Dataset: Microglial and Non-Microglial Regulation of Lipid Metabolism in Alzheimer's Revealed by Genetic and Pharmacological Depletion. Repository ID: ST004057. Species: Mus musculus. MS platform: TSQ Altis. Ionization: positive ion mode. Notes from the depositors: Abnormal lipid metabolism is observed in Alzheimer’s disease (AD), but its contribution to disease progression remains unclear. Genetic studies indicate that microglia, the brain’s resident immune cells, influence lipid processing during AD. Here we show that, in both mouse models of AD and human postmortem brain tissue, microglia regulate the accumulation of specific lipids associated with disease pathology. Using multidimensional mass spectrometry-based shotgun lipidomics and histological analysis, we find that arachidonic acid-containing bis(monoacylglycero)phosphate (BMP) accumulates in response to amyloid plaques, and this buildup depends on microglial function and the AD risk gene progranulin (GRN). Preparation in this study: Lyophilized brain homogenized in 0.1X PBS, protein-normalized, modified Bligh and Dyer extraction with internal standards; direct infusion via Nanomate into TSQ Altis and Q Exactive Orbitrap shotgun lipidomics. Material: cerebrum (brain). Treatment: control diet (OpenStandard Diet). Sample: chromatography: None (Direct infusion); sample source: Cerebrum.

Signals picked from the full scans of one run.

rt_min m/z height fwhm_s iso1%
1.16 950.5 2.1e5 34 -
1.16 655.9 1.8e5 6 -
1.18 972.3 2.8e5 9 -
1.18 955.5 2.5e5 14 -
1.18 906.7 2.4e5 11 -
1.18 939.9 2.2e5 10 -
1.18 621.7 1.8e5 6 -
1.18 927.8 1.8e5 10 -
1.19 987.5 2.2e5 27 -
1.19 944.3 2.1e5 22 -
1.19 999.4 2.1e5 18 -
1.19 995.8 2.0e5 10 -
1.19 650.0 1.6e5 11 -
1.19 853.9 1.4e5 7 -
1.20 904.1 2.3e5 17 -
1.20 658.9 1.9e5 10 -
1.22 715.3 1.7e5 10 -
1.22 636.5 1.6e5 9 -
1.22 614.0 1.4e5 9 -
1.23 915.6 3.4e5 13 -
1.23 971.9 2.8e5 7 -
1.23 864.2 2.3e5 8 -
1.23 635.2 1.8e5 22 -
1.24 670.7 2.0e5 44 -
1.24 626.4 1.3e5 6 -
1.24 620.1 1.1e5 8 -
1.26 995.3 2.5e5 13 -
1.26 602.4 2.3e5 18 -
1.26 927.4 2.3e5 35 -
1.26 979.7 2.0e5 10 -
1.27 887.0 2.6e5 6 -
1.27 877.4 2.4e5 21 -
1.27 990.8 2.4e5 9 -
1.27 720.2 2.3e5 4 -
1.27 908.5 2.2e5 30 -
1.27 615.1 1.9e5 10 -
1.28 905.6 2.5e5 13 -
1.28 909.5 2.2e5 27 -
1.28 659.5 2.1e5 38 -
1.28 975.0 1.8e5 19 -
1.28 638.5 1.7e5 38 -
1.30 822.3 6.4e5 8 -
1.30 926.9 2.6e5 17 -
1.30 646.7 2.0e5 6 -
1.30 610.3 1.2e5 16 -
1.31 826.3 3.7e5 5 -
1.31 941.2 2.3e5 15 -
1.31 907.4 2.2e5 10 -
1.31 998.5 2.1e5 15 -
1.31 963.4 2.0e5 10 -
1.31 663.8 1.6e5 7 -
1.32 988.7 2.1e5 14 -
1.32 655.4 1.9e5 17 -
1.32 636.1 1.3e5 11 -
1.32 656.9 1.1e5 6 -
1.34 969.3 3.1e5 55 -
1.34 729.4 3.0e5 37 -
1.34 867.9 2.8e5 12 -
1.34 957.5 2.2e5 6 -
1.34 624.8 1.7e5 9 -
1.35 897.0 3.1e5 10 -
1.35 687.6 3.0e5 39 -
1.35 715.6 2.5e5 29 -
1.35 968.0 2.2e5 19 -
1.35 994.3 2.0e5 17 -
1.35 638.9 1.8e5 10 -
1.35 616.5 1.7e5 34 -
1.36 940.7 2.5e5 28 -
1.36 924.3 2.2e5 18 -
1.36 949.7 2.2e5 25 -
1.36 938.3 2.1e5 6 -
1.38 750.9 6.0e5 7 -
1.38 690.3 3.5e5 26 -
1.38 745.1 3.3e5 4 -
1.38 858.8 2.9e5 8 -
1.38 728.8 2.9e5 8 -
1.38 945.6 2.7e5 12 -
1.38 959.8 2.4e5 26 -
1.38 890.8 2.3e5 14 -
1.38 661.1 2.2e5 10 -
1.38 906.1 2.1e5 14 -
1.39 913.9 4.2e5 23 -
1.39 969.9 2.9e5 6 -
1.39 873.6 2.7e5 56 -
1.39 962.5 2.3e5 20 -
1.39 880.2 2.3e5 6 -
1.39 656.5 2.1e5 30 -
1.40 711.2 8.2e5 6 49
1.40 689.3 3.6e5 13 -
1.40 720.3 3.1e5 5 -
1.40 719.3 2.9e5 20 -
1.40 983.8 2.5e5 7 -
1.40 935.6 2.4e5 55 -
1.40 978.8 2.4e5 14 -
1.40 607.4 1.9e5 53 -
1.40 611.8 1.5e5 34 -
1.40 650.6 1.5e5 21 -
1.42 866.9 2.5e5 18 -
1.42 952.5 2.3e5 26 -
1.42 893.2 2.2e5 22 -
